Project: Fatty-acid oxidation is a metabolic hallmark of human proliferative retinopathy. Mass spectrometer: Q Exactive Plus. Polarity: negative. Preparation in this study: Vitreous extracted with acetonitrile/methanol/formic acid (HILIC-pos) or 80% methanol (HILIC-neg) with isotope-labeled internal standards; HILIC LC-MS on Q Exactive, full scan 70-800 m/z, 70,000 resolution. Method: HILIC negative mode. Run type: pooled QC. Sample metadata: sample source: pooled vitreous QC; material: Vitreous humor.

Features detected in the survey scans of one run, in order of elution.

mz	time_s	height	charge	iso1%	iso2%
267.110	251	4.3e5	-	-	-
277.145	251	3.6e5	-	-	-
446.239	251	2.6e5	-	-	-
212.064	251	1.9e5	-	-	-
499.284	251	1.8e5	-	-	-
134.895	251	1.8e6	-	-	-
216.099	251	4.5e5	-	-	-
80.965	251	1.6e5	-	-	-
128.892	251	1.6e5	-	-	-
164.072	252	2.7e5	-	-	-
221.843	252	1.6e5	-	-	-
472.255	252	3.4e5	1	31	-
117.056	252	2.5e5	-	-	-
325.019	252	1.4e6	1	11	-
489.281	252	9.4e5	-	-	-
251.035	252	6.1e5	-	-	-
118.051	252	1.6e5	-	-	-
103.040	252	1.4e6	-	-	-
488.287	252	5.8e5	-	-	-
176.057	252	4.3e5	-	-	-
463.265	252	4.0e5	1	12	-
341.031	252	3.6e5	-	-	-
116.072	252	3.6e5	-	-	-
130.996	252	1.9e5	-	-	-
315.115	252	1.7e5	-	-	-
461.269	253	1.1e6	-	-	-
210.974	253	6.9e5	-	-	-
513.299	253	6.4e5	-	-	-
418.226	253	2.6e5	-	-	-
251.042	253	2.5e5	-	-	-
317.095	253	2.4e5	-	-	-
219.845	253	2.2e5	-	-	-
222.950	253	1.6e6	-	-	-
470.258	253	8.5e5	-	-	-
339.035	253	7.6e5	-	-	-
224.948	253	6.9e5	-	-	-
257.819	253	5.6e5	-	-	-
300.928	253	3.7e5	-	-	-
419.210	253	3.5e5	-	-	-
250.982	253	3.2e5	-	-	-
229.030	253	3.1e5	-	-	-
250.037	253	3.0e5	-	-	-
490.284	253	2.3e5	-	-	-
88.040	253	2.1e5	-	-	-
141.009	253	1.9e5	-	-	-
303.079	253	1.7e5	-	-	-
223.950	253	1.6e5	-	-	-
248.040	253	1.2e6	-	-	-
141.011	253	5.9e5	-	-	-
130.957	253	5.1e5	-	-	-
221.067	253	4.9e5	-	-	-
259.041	253	3.2e5	-	-	-
277.052	253	2.8e5	-	-	-
212.065	253	2.4e5	-	-	-
160.062	253	2.3e5	-	-	-
384.719	253	2.0e5	-	-	-
155.046	253	1.8e5	-	-	-
529.294	253	3.0e5	-	-	-
386.716	253	1.8e5	-	-	-
217.030	254	8.9e5	-	-	-
515.297	254	2.4e5	-	-	-
161.046	254	2.0e5	-	-	-
164.836	254	1.1e6	-	-	-
204.981	254	5.9e5	-	-	-
96.970	254	4.3e5	-	-	-
158.847	254	2.3e5	-	-	-
91.055	254	2.1e5	-	-	-
224.990	254	2.1e5	-	-	-
423.092	254	2.0e5	-	-	-
132.954	254	2.0e5	-	-	-
195.033	254	1.8e5	-	-	-
173.009	254	1.4e6	1	7	-
173.057	254	1.1e6	1	10	-
255.822	254	7.0e5	-	-	-
71.014	254	5.9e5	-	-	-
274.052	254	5.6e5	-	-	-
345.089	254	3.9e5	-	-	-
324.763	254	2.7e5	-	-	-
98.967	254	2.4e5	-	-	-
189.088	254	2.4e5	-	-	-
276.049	254	2.2e5	-	-	-
170.834	254	2.2e5	-	-	-
155.866	254	2.0e5	-	-	-
515.279	254	1.9e5	-	-	-
168.836	254	1.8e5	-	-	-
288.068	254	1.6e5	-	-	-
278.125	254	1.6e5	-	-	-
195.811	255	1.7e6	-	-	-
115.040	255	1.4e6	1	8	-
136.892	255	1.3e6	-	-	-
102.957	255	7.5e5	-	-	-
193.072	255	5.6e5	-	-	-
135.895	255	5.3e5	-	-	-
211.028	255	3.2e5	-	-	-
169.834	255	3.0e5	-	-	-
201.802	255	2.9e5	-	-	-
132.900	255	2.6e5	-	-	-
486.253	255	2.5e5	-	-	-
242.177	255	2.1e5	-	-	-
442.677	255	2.0e5	-	-	-
